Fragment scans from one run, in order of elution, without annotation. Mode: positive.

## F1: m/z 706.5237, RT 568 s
mz,intensity
184.0714,100
185.0758,9
703.1215,6
703.4575,7
706.5209,24

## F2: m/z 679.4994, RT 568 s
mz,intensity
184.0703,15
283.2661,4
367.2382,8
423.2700,8
654.4197,7
677.4472,15
679.5018,100

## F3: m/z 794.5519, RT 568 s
mz,intensity
86.0950,6
146.9807,35
184.0714,100
185.0740,7
577.5043,4
597.4735,4
599.4938,6
611.4520,5
613.4713,5
615.4825,6
625.5065,8
650.5100,5
651.5275,6
652.5263,6
655.5615,5
721.4649,5
723.4741,6
733.5024,5
735.4441,5
737.4485,6
739.4721,6
749.4951,7
780.5433,13
781.5441,6
782.5499,13
783.5546,6
792.5767,7

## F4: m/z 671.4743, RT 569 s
mz,intensity
184.0706,1
283.2588,3
284.2596,2
309.2700,1
310.2795,2
311.2928,3
312.2961,1
335.2154,9
336.2240,1
337.2728,1
391.2426,3
531.3568,1
557.3668,1
571.3857,1
668.4460,1
668.5931,2
668.7643,5
669.1010,6
669.4362,3
669.4589,3
669.6189,1
669.7672,1
671.4755,100

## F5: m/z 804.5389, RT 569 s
mz,intensity
86.0955,12
146.9804,100
164.9902,8
184.0716,88
185.0751,4
599.4932,6
601.5063,4
603.5251,21
604.5289,7
621.4751,35
622.4785,17
623.4856,13
625.5071,51
626.5114,14
745.4670,24
746.4665,16
747.4808,12
748.4880,5
749.4962,54
750.4990,15
804.5385,37

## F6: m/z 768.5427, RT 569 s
mz,intensity
86.0950,4
109.1014,5
146.9803,21
184.0716,100
185.0740,6
203.1790,5
341.3019,26
342.3000,7
625.5109,6
627.5250,68
628.5279,33
629.5298,8
721.4644,4
723.4722,4
754.5211,6
756.5394,12
757.5520,4
766.5706,5

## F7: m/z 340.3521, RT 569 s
mz,intensity
88.0759,14
338.3392,12
340.3542,100

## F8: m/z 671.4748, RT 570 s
mz,intensity
195.0955,1
283.2601,4
284.2622,1
309.2759,1
310.2816,1
311.2937,5
312.2840,1
335.2151,11
336.2174,2
337.2655,1
391.2420,4
392.2440,1
531.3586,2
532.3491,1
557.3755,2
668.6059,2
668.7617,2
669.0999,3
669.4478,3
669.6331,1
669.7673,2
671.4744,100

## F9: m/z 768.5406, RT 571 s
mz,intensity
86.0952,4
119.0843,4
146.9804,15
184.0714,86
185.0752,6
203.1768,5
267.2630,4
330.2711,6
341.3008,32
342.3031,8
627.5236,100
628.5283,47
629.5364,10
723.4824,5
756.5359,7
766.5524,5

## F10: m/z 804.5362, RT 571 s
mz,intensity
86.0954,14
146.9805,100
164.9905,9
184.0715,82
599.4916,9
601.5085,4
603.5258,21
604.5255,7
621.4762,28
622.4764,13
623.4865,14
624.4965,6
625.5057,52
626.5070,14
745.4651,22
746.4664,12
747.4769,19
748.4841,8
749.4954,55
750.4986,16
804.5364,30

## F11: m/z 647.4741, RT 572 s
mz,intensity
283.2609,3
335.2166,11
336.2173,2
391.2367,5
392.2488,3
644.4494,7
645.4575,13
647.4750,100

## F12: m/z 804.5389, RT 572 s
mz,intensity
86.0959,14
146.9806,100
164.9916,7
184.0712,87
599.4951,6
601.5109,6
603.5252,24
604.5286,7
621.4748,24
622.4769,10
623.4869,17
624.4918,8
625.5068,53
626.5079,17
745.4659,18
746.4722,8
747.4784,23
748.4859,10
749.4966,54
750.5024,15
804.5396,29

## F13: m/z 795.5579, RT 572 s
mz,intensity
86.0962,6
146.9810,31
184.0715,100
185.0748,4
597.4756,5
599.4890,5
613.4724,8
615.4876,6
625.5068,7
651.5154,6
721.4656,7
723.4806,7
737.4579,7
738.4594,4
739.4713,6
749.4960,8
750.5009,5
780.5393,8
781.5363,6
782.5505,13
783.5610,6
792.5662,6
793.5195,5

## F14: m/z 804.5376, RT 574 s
mz,intensity
86.0958,13
146.9807,100
164.9908,7
184.0717,60
599.4999,4
601.5084,7
603.5243,22
604.5278,7
621.4749,19
622.4785,6
623.4901,19
624.4938,8
625.5076,40
626.5105,12
745.4631,10
746.4730,6
747.4799,16
748.4841,6
749.4964,47
750.4986,13
804.5377,17

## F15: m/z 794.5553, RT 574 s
mz,intensity
86.0951,7
146.9803,44
164.0073,11
184.0715,100
185.0749,9
597.4716,7
599.4884,9
613.4728,13
625.5046,10
649.5081,8
650.5084,10
651.5240,7
653.5370,7
721.4628,8
723.4807,7
733.4945,6
735.4390,5
737.4646,10
739.4716,5
748.4705,8
749.4949,11
750.5024,8
780.5429,11
781.5416,7
782.5532,18
783.5544,7
791.5292,11
792.5722,10

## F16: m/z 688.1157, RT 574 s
mz,intensity
184.0719,100
283.2581,10
309.2748,46
684.6165,8
685.4391,25
688.1103,88

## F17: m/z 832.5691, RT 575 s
mz,intensity
86.0950,12
146.9803,82
147.9845,4
164.9907,7
184.0722,95
185.0719,8
341.3007,5
489.2328,8
625.5044,11
626.5110,9
627.5269,11
628.5196,4
629.5338,9
647.4915,46
648.4899,26
649.5060,63
650.5082,29
651.5195,25
652.5201,9
771.4813,37
772.4825,19
773.4973,62
774.4982,23
775.5106,24
776.5159,8
829.5199,4
830.5516,65
832.5674,100

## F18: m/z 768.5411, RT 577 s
mz,intensity
119.0850,4
146.9796,15
184.0716,86
185.0731,6
203.1769,7
330.2767,7
341.3007,46
342.3039,14
361.2684,8
625.5059,6
627.5242,100
628.5281,53
629.5306,9
754.5305,4
756.5385,6
757.5427,4
766.1631,12
766.4931,18
766.5642,6
766.8264,10

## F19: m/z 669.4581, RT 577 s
mz,intensity
281.2409,2
283.2602,40
284.2617,10
309.2766,29
310.2794,7
311.2904,21
312.2933,4
333.1590,2
333.2023,10
334.2015,2
335.2119,4
337.2695,3
339.2851,2
389.2266,7
391.2383,3
629.3592,2
644.7486,2
666.5931,14
667.5499,3
667.5920,5
669.4597,100

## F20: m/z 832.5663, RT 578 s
mz,intensity
86.0959,17
146.9806,97
164.9887,8
184.0720,100
185.0753,8
207.9958,7
341.3009,5
625.5124,9
626.5165,5
627.5230,12
629.5302,7
647.4866,46
648.4937,24
649.5048,50
650.5079,32
651.5228,30
652.5244,9
771.4763,34
772.4814,19
773.4942,55
774.4972,27
775.5092,27
776.5120,9
776.5846,4
829.5522,5
830.5527,51
831.0600,5
832.5657,73

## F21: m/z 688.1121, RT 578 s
mz,intensity
184.0710,100
185.0723,5
250.2507,8
309.2748,10
311.2895,4
685.4257,5
685.4912,6
688.1085,36

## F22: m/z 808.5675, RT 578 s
mz,intensity
86.0955,14
146.9803,100
164.9910,6
184.0714,75
601.5092,9
603.5236,21
604.5286,9
623.4882,18
624.4940,9
625.5059,43
626.5079,19
627.5131,5
747.4812,20
748.4844,8
749.4960,48
750.4980,22
751.4985,6
806.5532,31
808.5668,94

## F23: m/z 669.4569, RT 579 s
mz,intensity
281.2417,3
283.2592,57
284.2644,13
309.2735,28
310.2741,5
311.2912,31
312.2968,4
333.2009,10
389.2311,3
391.2424,3
666.5031,3
666.5944,17
667.5969,7
669.4581,100

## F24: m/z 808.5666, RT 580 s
mz,intensity
86.0956,13
146.9802,100
164.9905,8
184.0713,75
465.2305,5
601.5089,9
602.5114,4
603.5229,22
604.5264,9
623.4888,22
624.4948,9
625.5044,45
626.5090,17
627.5145,4
747.4798,18
748.4821,9
749.4941,48
750.4996,24
751.5021,5
806.5519,28
808.5673,76

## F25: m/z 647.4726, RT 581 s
mz,intensity
313.2420,1
317.2032,2
335.2148,7
336.2197,1
391.2359,5
535.3876,2
537.3722,2
644.0815,14
644.4200,24
644.7496,17
645.0943,7
645.4523,10
647.4731,100

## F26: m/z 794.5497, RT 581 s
mz,intensity
86.0962,7
146.9808,34
164.0070,9
184.0713,100
185.0755,5
597.4747,6
599.4890,5
603.5231,5
613.4680,22
614.4670,5
625.5078,7
649.5027,7
650.5068,8
653.5420,8
721.4636,5
723.4781,7
733.5041,5
737.4556,21
738.4558,6
747.4806,5
749.4945,8
750.4948,5
780.5329,13
781.5389,8
782.5541,21
783.5533,8
791.5244,6
792.5555,9

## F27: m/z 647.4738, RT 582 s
mz,intensity
313.2690,2
314.2689,1
335.2125,8
391.2416,6
392.2428,2
519.3632,2
538.3694,1
644.0261,1
644.0813,18
644.3238,2
644.4211,20
644.7524,12
645.0909,9
645.3608,1
645.4483,4
647.4737,100

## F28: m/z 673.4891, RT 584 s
mz,intensity
184.0703,3
284.2630,2
333.1996,2
334.2030,3
335.2145,9
336.2235,2
391.2344,5
392.2325,2
563.3865,5
669.4635,2
670.3925,3
670.4635,22
670.6069,2
671.4711,24
673.4882,100

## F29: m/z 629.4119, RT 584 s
mz,intensity
255.2294,5
283.2574,24
284.2680,6
311.2859,10
370.3298,10
626.5610,19
627.4522,5
627.5662,9
629.4087,100

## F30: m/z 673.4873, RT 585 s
mz,intensity
95.0882,1
283.2572,2
284.2633,2
312.3015,1
333.1922,2
334.2072,2
335.2152,10
336.2172,3
391.2401,5
545.3659,2
563.3830,2
669.4540,2
670.3757,1
670.4603,27
670.6103,2
671.4670,12
673.4896,100

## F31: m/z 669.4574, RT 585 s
mz,intensity
226.9508,4
281.2470,5
283.2602,85
284.2637,19
309.2730,39
310.2780,11
311.2897,57
312.2967,13
313.2981,4
333.1989,20
335.2162,9
339.2816,6
391.2338,4
644.0804,4
644.4261,4
644.7480,5
666.5885,16
667.5940,15
669.4574,100

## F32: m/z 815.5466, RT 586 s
mz,intensity
146.9792,10
184.0709,100
185.0756,7
637.4697,5
812.5021,7
812.5978,7
813.5316,4
815.5460,73

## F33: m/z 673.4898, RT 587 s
mz,intensity
283.2609,2
334.1978,1
335.2150,10
336.2206,2
339.2848,2
391.2410,5
545.3599,1
563.3809,1
670.4599,8
671.4699,8
673.4864,100

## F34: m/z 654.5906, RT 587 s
mz,intensity
255.2292,11
269.2441,42
270.2465,17
283.2601,100
284.2623,22
297.2743,88
298.2795,15
311.2894,42
312.2923,17
315.1982,5
629.7343,4
651.4478,29
652.4518,15
654.5912,64

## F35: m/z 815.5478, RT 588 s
mz,intensity
146.9803,5
184.0706,76
185.0764,7
637.4673,5
755.4790,4
757.4960,4
761.4606,3
812.5048,8
812.5952,6
813.5126,6
813.6127,4
815.5464,100

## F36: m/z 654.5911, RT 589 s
mz,intensity
255.2270,10
269.2440,52
270.2479,12
283.2591,100
284.2645,17
285.2652,5
297.2744,80
298.2767,16
311.2915,59
312.2950,11
651.4465,20
652.4532,12
654.5902,70

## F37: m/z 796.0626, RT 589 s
mz,intensity
86.0966,7
146.9793,36
184.0714,100
185.0744,10
597.4717,4
599.4931,7
603.5258,5
613.4667,17
614.4698,7
625.5074,8
626.5127,4
653.5380,7
721.4628,8
723.4858,9
737.4600,19
738.4616,8
747.4792,5
749.4868,9
780.5351,11
781.5372,6
782.5491,9
783.5452,4

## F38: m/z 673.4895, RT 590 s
mz,intensity
283.2591,1
284.2631,1
312.2957,1
335.2138,10
336.2184,2
339.2873,2
340.2908,1
391.2380,4
392.2458,1
533.3656,1
559.3778,1
573.4078,1
670.4595,1
671.4202,1
671.4775,2
673.4893,100

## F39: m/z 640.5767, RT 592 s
mz,intensity
255.2286,32
256.2334,7
283.2590,100
284.2627,21
311.2902,34
312.2937,7
640.5748,40

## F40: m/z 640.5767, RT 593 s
mz,intensity
255.2291,33
256.2318,6
283.2594,100
284.2627,21
311.2906,35
312.2928,8
640.5754,32

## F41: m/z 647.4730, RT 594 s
mz,intensity
333.2003,9
335.2149,6
389.2257,9
391.2379,6
645.4583,100
647.4733,60

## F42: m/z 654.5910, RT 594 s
mz,intensity
255.2271,10
269.2450,51
270.2468,12
283.2593,100
284.2626,18
295.2595,4
297.2758,85
298.2752,12
311.2906,63
312.2932,14
319.2209,8
375.2494,7
654.5914,67

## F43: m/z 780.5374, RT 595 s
mz,intensity
86.0952,13
146.9803,100
164.9900,6
184.0714,81
575.4929,15
576.4975,7
577.5096,20
578.5150,6
597.4749,40
598.4803,18
599.4894,32
600.4948,10
721.4646,37
722.4676,19
723.4813,37
724.4855,14
780.5377,65

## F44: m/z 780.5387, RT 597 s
mz,intensity
86.0964,11
146.9800,100
164.9896,8
184.0714,85
575.4964,18
576.4955,7
577.5094,21
578.5107,6
597.4742,33
598.4782,14
599.4894,31
600.4948,9
721.4646,37
722.4686,18
723.4788,38
724.4839,15
780.5366,62

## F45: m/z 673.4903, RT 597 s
mz,intensity
333.1978,10
335.2150,5
389.2201,6
671.4735,100
673.4866,46

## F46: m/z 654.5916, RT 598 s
mz,intensity
255.2263,6
269.2458,58
270.2465,9
283.2597,100
284.2651,21
297.2742,98
298.2776,14
311.2912,52
312.2943,18
317.2052,27
318.2086,5
373.2244,10
654.5899,71

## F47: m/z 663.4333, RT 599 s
mz,intensity
252.8712,6
283.2572,87
284.2671,10
309.2755,50
310.2834,9
311.2913,41
354.3321,14
660.4800,19
660.5873,8
661.4403,8
661.4844,22
661.5891,9
663.4342,100

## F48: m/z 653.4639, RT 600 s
mz,intensity
255.2216,2
269.2434,11
270.2473,2
283.2589,24
284.2617,3
297.2741,20
298.2796,2
311.2904,14
312.2927,2
317.2044,16
318.2072,2
337.2667,2
373.2306,6
374.2315,2
650.0995,1
650.4396,1
653.4620,100

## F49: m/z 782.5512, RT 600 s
mz,intensity
86.0956,5
146.9800,49
184.0713,100
185.0747,5
575.4929,10
577.5060,8
578.5124,4
597.4749,16
598.4760,7
599.4913,13
600.4953,5
721.4645,16
722.4662,7
723.4803,15
724.4828,6
780.5369,27
782.5501,25

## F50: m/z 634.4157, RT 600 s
mz,intensity
158.9614,16
226.9487,33
283.2618,4
631.4013,4
631.4759,8
631.6473,4
632.4736,6
634.4161,100

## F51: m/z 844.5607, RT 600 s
mz,intensity
146.9810,5
184.0706,24
447.2821,2
597.4807,4
663.4886,2
665.5072,2
721.4599,3
780.5364,8
781.5478,2
782.5020,2
783.5388,3
787.4863,2
789.4843,3
790.4957,2
841.5647,2
842.5869,4
844.5695,100

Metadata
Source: Mus musculus
Instrument: impact
Preparation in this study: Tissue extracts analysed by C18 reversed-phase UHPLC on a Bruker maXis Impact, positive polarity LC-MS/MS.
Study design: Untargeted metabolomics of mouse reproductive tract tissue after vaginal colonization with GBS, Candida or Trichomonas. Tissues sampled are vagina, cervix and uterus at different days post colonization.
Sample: treatment: GBS colonization; material: uterus; method: C18 RP-UHPLC positive maXis Impact
